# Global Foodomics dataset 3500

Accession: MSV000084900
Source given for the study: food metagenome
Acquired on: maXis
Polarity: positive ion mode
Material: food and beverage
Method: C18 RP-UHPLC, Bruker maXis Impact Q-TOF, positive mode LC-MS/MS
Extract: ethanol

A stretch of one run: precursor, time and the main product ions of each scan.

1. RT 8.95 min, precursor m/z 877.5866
877.5875	100
184.0731	66
542.3067	5
185.0774	4
337.2760	4
874.5771	3
444.3342	2
875.5551	2
543.3114	2
821.4893	2
823.4916	2
856.5541	2
780.5607	1
817.4567	1

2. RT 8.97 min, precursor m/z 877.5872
877.5866	100
184.0731	100
185.0772	8
542.3155	6
874.5596	6
513.2982	5
362.2764	4
337.2737	4
697.4999	4
444.3265	4
856.5643	3
512.2976	3
543.3238	3
414.3220	3

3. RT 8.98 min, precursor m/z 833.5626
184.0731	100
833.5602	54
830.5511	6
185.0752	6
831.5594	5
341.3058	3
775.4548	3

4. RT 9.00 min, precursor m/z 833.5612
184.0737	100
833.5617	20
830.5576	6
185.0764	5
831.5558	3
341.3018	3

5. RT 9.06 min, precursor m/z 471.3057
425.2992	100
471.3042	36
426.3004	24
427.3009	9
184.0757	5
181.0820	3
469.3300	3
397.2883	3
368.3618	3
428.2951	3

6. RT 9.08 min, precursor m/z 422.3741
390.3490	100
391.3526	34
422.3754	29
388.3343	12
114.0669	11
319.3146	9
389.3359	6
71.0499	4
376.3335	4
420.3527	4
309.1323	4
321.1442	3
73.0639	3
99.0801	3

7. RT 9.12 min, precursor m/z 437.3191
391.3164	100
437.3192	37
392.3147	32
335.2552	17
349.2684	11
393.3156	8
323.2523	5
435.3186	4
350.2723	4
402.3448	4
336.2551	3
123.0440	3
434.3748	3
184.0696	3

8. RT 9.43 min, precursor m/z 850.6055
184.0730	100
512.2972	22
339.2887	14
414.3205	8
415.3252	5
185.0737	4
513.3060	4
848.5862	3
340.2974	3
341.3019	2

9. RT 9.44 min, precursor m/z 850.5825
184.0733	100
512.2972	22
339.2903	16
414.3215	11
850.5887	7
185.0763	6
513.3026	5
340.2909	4
415.3228	4
832.5652	3
432.3273	3
678.4615	3
495.4034	3
494.2901	2

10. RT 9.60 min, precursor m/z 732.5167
573.4879	100
574.4910	50
184.0745	45
317.2470	13
575.4974	12
589.4794	11
304.2650	9
149.1328	9
335.2553	8
261.2242	6
239.2416	5
729.4886	5
121.0998	5
590.4787	5

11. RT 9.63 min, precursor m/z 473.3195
427.3155	100
473.3192	47
428.3174	36
429.3161	8
398.2852	3
442.3820	3
123.0405	3

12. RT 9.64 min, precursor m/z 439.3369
393.3309	100
439.3352	33
394.3315	29
325.2679	21
395.3290	8
326.2718	5
437.2457	5
123.0415	4
437.3378	4
337.2666	3
184.0751	3
209.0762	3
193.0838	3
173.0790	2

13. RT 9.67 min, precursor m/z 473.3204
427.3156	100
473.3205	43
428.3161	29
442.3835	7
429.3131	6
398.2867	4
196.1443	3
137.0465	3
184.0737	3
123.0442	2
399.2887	2

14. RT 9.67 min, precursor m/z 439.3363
393.3302	100
439.3352	43
394.3348	32
325.2685	19
337.2667	9
395.3289	9
351.2787	8
437.2348	7
123.0410	5
193.0847	4
235.1339	4
163.0720	4
197.0775	4
436.3118	4

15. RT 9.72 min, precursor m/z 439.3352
393.3301	100
439.3351	38
394.3331	32
351.2850	14
337.2673	13
395.3328	7
338.2737	4
352.2831	3
184.0743	2
325.2688	2

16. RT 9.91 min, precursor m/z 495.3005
495.3002	100
493.3113	8
493.2392	7
184.0768	6
123.0422	5
237.1093	5
464.3701	5
151.0762	3
184.8900	3
309.1689	3

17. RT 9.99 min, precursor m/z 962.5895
962.5891	100
681.3427	12
184.0733	7
683.3607	6
361.2715	5
682.3489	4
684.3751	4
799.5309	3
959.5483	3
341.3044	3
625.5268	2
347.0981	2
822.5591	2
796.5461	2

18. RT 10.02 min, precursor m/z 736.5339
736.5348	100
184.0739	31
575.5041	21
282.2783	18
554.5129	16
592.5022	11
164.0066	10
593.4576	8
572.5259	7
734.4785	7
576.5063	7
555.5179	7
264.2681	6
121.1008	6

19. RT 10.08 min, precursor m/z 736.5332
736.5375	100
184.0743	45
592.5073	33
575.4987	27
337.2721	26
164.0091	17
279.2696	12
591.4962	11
576.5067	10
266.2847	10
120.9666	9
733.5228	9
280.2343	9
597.4831	9

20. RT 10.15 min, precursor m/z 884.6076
884.6082	100
184.0731	12
334.2902	5
796.5271	1
713.3726	1
581.4872	1
798.5567	1
339.2326	1
285.9213	1
362.2699	1
251.0886	1
335.2872	1
585.4874	1

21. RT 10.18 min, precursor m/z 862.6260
264.2687	100
184.0731	73
520.5101	72
265.2721	26
282.2799	25
521.5098	21
502.4967	16
845.6140	13
844.6129	11
681.5057	10
252.2683	9
805.5071	9
679.4921	8
600.4980	8

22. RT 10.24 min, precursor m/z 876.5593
573.4883	100
574.4935	36
184.0726	16
575.4941	11
220.0341	5
188.0925	5
283.0207	4
792.5205	4
304.0768	4
876.5604	3
268.0556	3
286.0729	3
840.5461	3
261.2220	2

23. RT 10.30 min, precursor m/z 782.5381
184.0733	100
337.2754	24
641.5134	21
341.3044	14
625.5197	14
642.5151	13
626.5240	7
185.0749	6
338.2775	6
764.5507	5
617.5146	5
599.4983	5
623.4993	4
721.4746	4

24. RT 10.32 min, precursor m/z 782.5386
184.0731	100
337.2728	52
625.5224	24
341.3046	15
641.5133	15
338.2780	13
617.5140	11
185.0762	9
599.5005	8
626.5234	8
642.5149	7
339.2880	7
618.5141	7
600.5023	6

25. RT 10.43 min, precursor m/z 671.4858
583.3971	100
671.4819	41
584.4000	33
184.0723	32
653.4807	26
542.3948	24
654.4764	18
431.2756	17
391.2441	14
543.3939	10
335.2208	10
335.1826	10
418.2675	10
487.3387	9

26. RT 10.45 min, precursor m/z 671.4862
184.0744	100
671.4864	89
583.4018	74
335.2179	41
543.3614	40
669.4788	38
575.5157	36
431.2785	35
542.4075	29
584.3917	29
418.2735	28
669.4123	23
653.4800	22
181.0845	20

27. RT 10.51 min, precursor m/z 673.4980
673.5009	100
671.4810	21
184.0727	20
335.2201	11
543.3702	7
544.3713	6
391.2457	5
339.2916	4
337.2331	4
670.4344	4
339.1383	4
671.3850	4
251.1236	3
371.1751	3

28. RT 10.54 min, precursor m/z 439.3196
173.0207	100
439.3195	22
174.0231	11
437.2236	6
191.0290	6
209.0757	5
223.0916	5
123.0395	5
153.0553	2
295.1515	2
238.1110	2
198.0754	2

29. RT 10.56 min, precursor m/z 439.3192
173.0202	100
439.3154	15
174.0247	13
437.2324	8
123.0418	4
191.0299	3
267.1260	3
181.0856	3
307.1568	3
209.0728	3
277.1406	2
133.1012	2
225.0705	2
222.1140	2

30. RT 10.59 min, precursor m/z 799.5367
184.0731	100
799.5375	46
739.4885	15
615.4969	14
740.4913	6
519.2908	6
185.0746	5
616.5054	5
521.3065	4
780.5526	3
784.5873	3
782.5617	3
796.5497	3
146.9814	3
